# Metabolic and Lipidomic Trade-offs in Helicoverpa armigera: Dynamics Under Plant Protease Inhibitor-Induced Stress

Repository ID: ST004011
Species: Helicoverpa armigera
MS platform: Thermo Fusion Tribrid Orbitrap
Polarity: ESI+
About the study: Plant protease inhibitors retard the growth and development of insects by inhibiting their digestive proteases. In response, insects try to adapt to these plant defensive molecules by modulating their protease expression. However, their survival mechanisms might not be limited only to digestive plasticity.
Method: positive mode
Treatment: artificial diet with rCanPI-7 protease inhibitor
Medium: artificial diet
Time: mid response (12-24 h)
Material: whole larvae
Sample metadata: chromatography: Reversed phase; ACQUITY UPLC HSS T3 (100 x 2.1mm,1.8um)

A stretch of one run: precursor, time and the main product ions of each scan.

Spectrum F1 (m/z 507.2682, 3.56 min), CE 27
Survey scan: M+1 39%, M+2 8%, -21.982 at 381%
Product m/z	Abund
359.1805	0.01
507.2678	1.00

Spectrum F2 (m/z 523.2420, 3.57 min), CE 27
Product m/z	Abund
104.1065	0.18
105.1098	0.04
184.0722	1.00
185.0753	0.24
505.3451	0.06

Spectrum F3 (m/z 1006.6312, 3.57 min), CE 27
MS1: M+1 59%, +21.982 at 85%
Product m/z	Abund
104.1064	0.20
184.0720	1.00
504.3412	0.09
522.3516	0.28

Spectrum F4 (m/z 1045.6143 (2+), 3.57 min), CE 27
Product m/z	Abund
104.1064	0.44
184.0720	0.63
185.0754	0.11
485.2601	0.58
522.3516	0.27
523.3550	0.34
524.3574	0.21
544.3335	1.00
545.3383	0.10
560.3066	0.11

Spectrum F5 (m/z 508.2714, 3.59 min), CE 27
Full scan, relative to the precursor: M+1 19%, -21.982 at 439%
Product m/z	Abund
184.0720	0.01
360.1842	0.01
508.2715	1.00

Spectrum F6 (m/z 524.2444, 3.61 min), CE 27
Product m/z	Abund
104.1065	0.35
105.1097	0.11
184.0722	1.00
185.0756	0.40
186.0764	0.28
506.3477	0.13

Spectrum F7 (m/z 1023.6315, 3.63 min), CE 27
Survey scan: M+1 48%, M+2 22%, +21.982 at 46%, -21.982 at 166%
Product m/z	Abund
86.0959	0.04
104.1064	0.52
146.9808	0.15
184.0721	0.06
339.2869	0.06
485.2606	1.00
544.3336	0.79

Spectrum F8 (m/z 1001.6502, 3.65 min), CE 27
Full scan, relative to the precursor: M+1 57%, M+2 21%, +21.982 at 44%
Product m/z	Abund
104.1064	0.37
184.0720	1.00
504.3413	0.18
522.3517	0.68

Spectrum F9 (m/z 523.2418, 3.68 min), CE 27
Product m/z	Abund
104.1065	0.34
105.1098	0.08
184.0723	1.00
185.0756	0.23
505.3453	0.11

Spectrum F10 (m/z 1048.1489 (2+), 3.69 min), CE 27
Product m/z	Abund
86.0959	0.05
104.1064	0.55
146.9811	0.08
173.5021	0.17
485.2603	0.57
486.2639	0.20
487.2668	0.05
544.3336	1.00
545.3367	0.51
546.3398	0.10

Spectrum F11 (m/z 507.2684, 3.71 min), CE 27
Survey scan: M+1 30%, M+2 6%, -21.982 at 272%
Product m/z	Abund
359.1808	0.01
507.2684	1.00

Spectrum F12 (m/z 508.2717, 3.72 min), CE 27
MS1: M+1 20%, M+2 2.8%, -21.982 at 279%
Product m/z	Abund
360.1838	0.01
508.2716	1.00

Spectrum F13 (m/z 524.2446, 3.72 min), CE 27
Product m/z	Abund
104.1065	0.42
105.1098	0.13
184.0722	1.00
185.0756	0.40
186.0764	0.27
463.2166	0.08
506.3478	0.15
524.2452	0.06

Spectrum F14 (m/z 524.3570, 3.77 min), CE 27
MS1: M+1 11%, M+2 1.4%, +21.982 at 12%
Product m/z	Abund
104.1064	0.39
105.1097	0.12
184.0721	1.00
185.0756	0.40
186.0763	0.27
463.2164	0.08
506.3476	0.13
524.3579	0.19

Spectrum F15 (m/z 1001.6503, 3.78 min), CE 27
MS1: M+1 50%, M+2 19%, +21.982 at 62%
Product m/z	Abund
104.1064	0.32
184.0720	1.00
504.3408	0.13
522.3516	0.59

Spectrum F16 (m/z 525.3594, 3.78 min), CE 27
Product m/z	Abund
104.1064	0.45
105.1097	0.20
184.0721	1.00
185.0756	0.51
186.0764	0.57
187.0798	0.12
340.2903	0.06
464.2199	0.19
507.3505	0.14
525.3602	0.23

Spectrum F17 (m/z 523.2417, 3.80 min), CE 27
Product m/z	Abund
104.1065	0.29
105.1098	0.07
184.0722	1.00
185.0755	0.24
505.3450	0.09
523.2421	0.05

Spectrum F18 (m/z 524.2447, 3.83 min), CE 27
Product m/z	Abund
104.1064	0.34
105.1097	0.11
184.0721	1.00
185.0756	0.40
186.0764	0.27
339.2870	0.05
463.2165	0.12
506.3478	0.12
524.2443	0.09

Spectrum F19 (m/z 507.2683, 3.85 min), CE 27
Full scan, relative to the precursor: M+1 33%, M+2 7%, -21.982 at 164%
Product m/z	Abund
359.1806	0.02
507.2684	1.00

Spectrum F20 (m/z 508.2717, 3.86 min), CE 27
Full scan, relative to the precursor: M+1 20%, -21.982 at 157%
Product m/z	Abund
336.3236	0.01
360.1838	0.01
508.2715	1.00

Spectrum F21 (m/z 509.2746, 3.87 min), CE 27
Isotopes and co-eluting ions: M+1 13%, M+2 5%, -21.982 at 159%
Product m/z	Abund
184.0720	0.01
337.3261	0.01
360.1817	0.01
361.1857	0.01
509.2740	1.00

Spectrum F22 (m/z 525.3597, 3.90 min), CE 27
Product m/z	Abund
104.1063	0.30
105.1097	0.17
184.0720	1.00
185.0755	0.50
186.0764	0.56
187.0797	0.11
340.2896	0.10
464.2194	0.24
507.3499	0.11
525.3602	0.22

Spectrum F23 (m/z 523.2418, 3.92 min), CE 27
Product m/z	Abund
104.1064	0.23
105.1097	0.05
184.0722	1.00
185.0755	0.23
505.3449	0.08
523.2420	0.06

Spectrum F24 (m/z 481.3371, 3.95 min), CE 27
Product m/z	Abund
281.1954	0.05
339.2868	0.10
340.2902	0.77
451.2923	0.04
452.2982	0.32
481.3371	1.00

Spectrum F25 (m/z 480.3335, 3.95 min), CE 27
Product m/z	Abund
280.1914	0.05
339.2869	1.00
451.2950	0.29
480.3339	0.84

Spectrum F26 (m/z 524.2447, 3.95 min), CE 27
Product m/z	Abund
104.1064	0.29
105.1097	0.09
167.9786	0.05
184.0720	1.00
185.0756	0.38
186.0763	0.27
339.2868	0.09
463.2164	0.15
506.3476	0.10
524.2437	0.13

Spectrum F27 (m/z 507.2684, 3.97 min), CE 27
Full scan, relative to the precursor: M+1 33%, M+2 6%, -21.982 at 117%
Product m/z	Abund
359.1802	0.02
507.2681	1.00

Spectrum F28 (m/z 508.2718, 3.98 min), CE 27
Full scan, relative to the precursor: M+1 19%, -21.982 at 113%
Product m/z	Abund
336.3229	0.01
359.1797	0.01
360.1836	0.01
508.2713	1.00

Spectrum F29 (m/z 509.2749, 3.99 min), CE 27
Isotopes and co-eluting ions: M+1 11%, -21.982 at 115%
Product m/z	Abund
173.4985	0.03
360.1834	0.01
361.1870	0.01
509.2741	1.00

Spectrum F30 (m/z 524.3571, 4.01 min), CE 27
Product m/z	Abund
104.1064	0.26
105.1097	0.10
184.0720	1.00
185.0755	0.40
186.0763	0.25
339.2869	0.07
463.2162	0.12
506.3474	0.09
524.3577	0.13
